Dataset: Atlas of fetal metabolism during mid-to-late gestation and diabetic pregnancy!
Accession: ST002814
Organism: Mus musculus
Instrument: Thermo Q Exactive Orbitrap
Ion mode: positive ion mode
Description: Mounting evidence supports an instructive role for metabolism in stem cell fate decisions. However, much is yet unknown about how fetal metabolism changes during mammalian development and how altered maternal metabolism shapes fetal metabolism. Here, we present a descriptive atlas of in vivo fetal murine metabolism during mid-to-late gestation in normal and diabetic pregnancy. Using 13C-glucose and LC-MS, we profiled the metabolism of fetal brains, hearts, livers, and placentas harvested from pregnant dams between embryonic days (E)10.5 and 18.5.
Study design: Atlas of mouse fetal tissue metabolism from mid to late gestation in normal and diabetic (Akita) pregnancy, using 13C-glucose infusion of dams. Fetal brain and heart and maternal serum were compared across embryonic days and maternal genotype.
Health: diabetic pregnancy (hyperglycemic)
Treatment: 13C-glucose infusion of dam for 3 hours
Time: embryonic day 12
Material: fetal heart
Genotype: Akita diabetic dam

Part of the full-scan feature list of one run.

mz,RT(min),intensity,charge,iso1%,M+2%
327.0773,25.96,6.0e3,-,-,-
206.0889,25.96,4.1e3,-,-,-
167.0815,26.02,4.8e3,-,-,-
251.1273,26.02,4.8e3,-,-,-
194.1288,26.02,4.3e3,-,-,-
117.1388,26.02,4.3e3,-,-,-
200.2370,26.07,8.6e3,-,-,-
158.1902,26.13,2.5e4,-,-,-
214.2163,26.13,1.0e4,-,-,-
212.1273,26.19,3.5e4,-,-,-
174.1851,26.19,6.8e3,-,-,-
257.2216,26.19,4.6e3,-,-,-
171.1239,26.19,4.2e3,-,-,-
460.0340,26.25,4.7e3,-,-,-
208.1625,26.25,4.7e3,-,-,-
213.1956,26.31,6.9e3,-,-,-
157.1335,26.31,4.9e3,-,-,-
234.0385,26.31,4.5e3,-,-,-
192.1383,26.31,4.1e3,-,-,-
104.0596,26.31,4.1e3,-,-,-
186.2215,26.37,4.3e4,-,-,-
300.9278,26.37,4.1e3,-,-,-
144.0807,26.42,5.3e3,-,-,-
212.0150,26.54,1.6e4,-,-,-
210.1854,26.54,4.1e3,-,-,-
212.1784,26.61,2.5e4,-,-,-
171.1201,26.61,7.1e3,-,-,-
79.0404,26.61,4.6e3,-,-,-
122.0965,26.61,4.4e3,-,-,-
136.1120,26.66,4.8e3,-,-,-
309.1803,26.66,4.4e3,-,-,-
78.9563,26.66,4.3e3,-,-,-
230.2110,26.72,4.2e3,-,-,-
89.0714,26.79,4.2e3,-,-,-
536.1644,26.79,4.0e3,-,-,-
194.1538,26.90,5.6e3,-,-,-
262.9432,26.90,4.1e3,-,-,-
212.0537,26.96,1.2e4,-,-,-
171.1066,26.96,5.5e3,-,-,-
171.1048,27.02,5.7e3,-,-,-
